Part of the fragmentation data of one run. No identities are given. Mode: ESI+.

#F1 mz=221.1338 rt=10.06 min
# > 50 %
191.086 192.091
# 15–50 %
165.071
# ≤ 15 %
107.048 116.060 131.032 134.954 142.039 162.122 166.076 176.985 182.105 189.069 190.078 193.098 204.102 218.114 219.079

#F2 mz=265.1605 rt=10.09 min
# > 50 %
98.983 191.085
# 15–50 %
107.084 192.093 203.084 220.085
# ≤ 15 %
95.084 97.098 105.044 105.068 126.044 126.091 129.065 134.092 142.976 152.072 195.120 204.090

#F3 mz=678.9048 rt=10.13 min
# > 50 %
102.066 124.080 133.085
# 15–50 %
117.090 146.093 155.098 168.107 177.112 221.138 370.234
# ≤ 15 %
115.074 144.076 166.090 188.103 190.120 199.125 253.155 678.909

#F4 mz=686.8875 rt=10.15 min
# > 50 %
102.066 133.085 177.113
# 15–50 %
117.090 124.080 144.076 146.093 155.099 166.090 168.107 221.138 686.893
# ≤ 15 %
99.079 115.074 188.103 190.120 199.125 210.117

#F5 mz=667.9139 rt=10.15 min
# > 50 %
102.066 124.080 133.085
# 15–50 %
117.090 146.093 155.099 166.090 168.107 177.112 199.125 221.139 253.155 370.234 483.317
# ≤ 15 %
144.076 188.103 190.120 271.165

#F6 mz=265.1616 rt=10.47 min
# > 50 %
95.084 192.092
# 15–50 %
97.028 98.981 109.101 115.055 118.021 129.092 129.981 134.062 152.970 182.051 191.085 193.092 202.079 203.082 204.093 207.102

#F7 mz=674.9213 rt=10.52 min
# > 50 %
102.066 124.080 133.085 177.112
# 15–50 %
117.090 146.093 155.099 168.107 221.139
# ≤ 15 %
99.079 115.075 131.069 144.076 166.090 190.120 199.126 243.152 265.164

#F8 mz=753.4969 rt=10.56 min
# > 50 %
133.085
# 15–50 %
99.079 102.066 117.090 124.080 144.077 146.093 155.099 166.090 177.112
# ≤ 15 %
113.058 115.074 168.107 188.103 199.125 210.117 221.138 284.258

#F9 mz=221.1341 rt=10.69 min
# > 50 %
191.085 192.091
# 15–50 %
105.033 190.079 203.085
# ≤ 15 %
103.054 104.910 115.005 116.971 124.916 128.933 134.957 155.954 156.069 189.071 202.076 204.096 206.030

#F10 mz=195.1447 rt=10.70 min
# > 50 %
135.044 164.105
# 15–50 %
95.083 98.058 103.054 107.048 107.071 108.078 110.095 118.971 120.082 136.114 140.069 148.112 154.074 163.082 191.086 193.130

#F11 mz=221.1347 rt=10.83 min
# > 50 %
191.086
# 15–50 %
95.085 119.000 132.008 142.936 149.041 162.024 165.054 192.091
# ≤ 15 %
103.007 103.053 109.099 119.084 120.080 141.069 165.071 203.085 204.091

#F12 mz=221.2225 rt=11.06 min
# > 50 %
191.085
# 15–50 %
101.948 105.033 146.057 190.079 192.089
# ≤ 15 %
95.082 96.936 98.018 107.089 115.055 119.044 125.008 131.064 134.954 149.969 165.050 189.069

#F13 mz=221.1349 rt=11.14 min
# > 50 %
191.085
# 15–50 %
97.990 101.953 103.141 132.938 147.065 165.072 176.062 189.070 192.092
# ≤ 15 %
120.055 123.053 124.046 134.956 147.097 162.953 163.115 215.059

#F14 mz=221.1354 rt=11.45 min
# > 50 %
191.086
# 15–50 %
154.948 165.040 190.078 192.091
# ≤ 15 %
101.983 102.916 107.046 108.060 114.043 129.990 130.972 130.998 156.006 178.077 189.089 193.093 193.112

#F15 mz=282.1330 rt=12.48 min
# > 50 %
222.115 252.126
# 15–50 %
192.093 207.092 214.099 215.107 220.089 229.123 231.121
# ≤ 15 %
191.086 193.075 200.084 201.092 206.084 208.099 209.107 223.121 243.121

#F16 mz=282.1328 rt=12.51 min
# > 50 %
222.115 252.126
# 15–50 %
192.092 207.093 214.099 215.108 220.089 229.123 231.119
# ≤ 15 %
191.085 200.084 201.094 203.085 208.100 223.120 241.124 243.121 253.130

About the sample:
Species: Photorhabdus or Xenorhabdus
Mass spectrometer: impact
Preparation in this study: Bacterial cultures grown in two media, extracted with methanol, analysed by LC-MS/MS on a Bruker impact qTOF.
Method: Bruker impact qTOF LC-MS/MS
Material: bacterial culture extract
Extract: methanol
Study: PhotoXeno Thai screen
Repository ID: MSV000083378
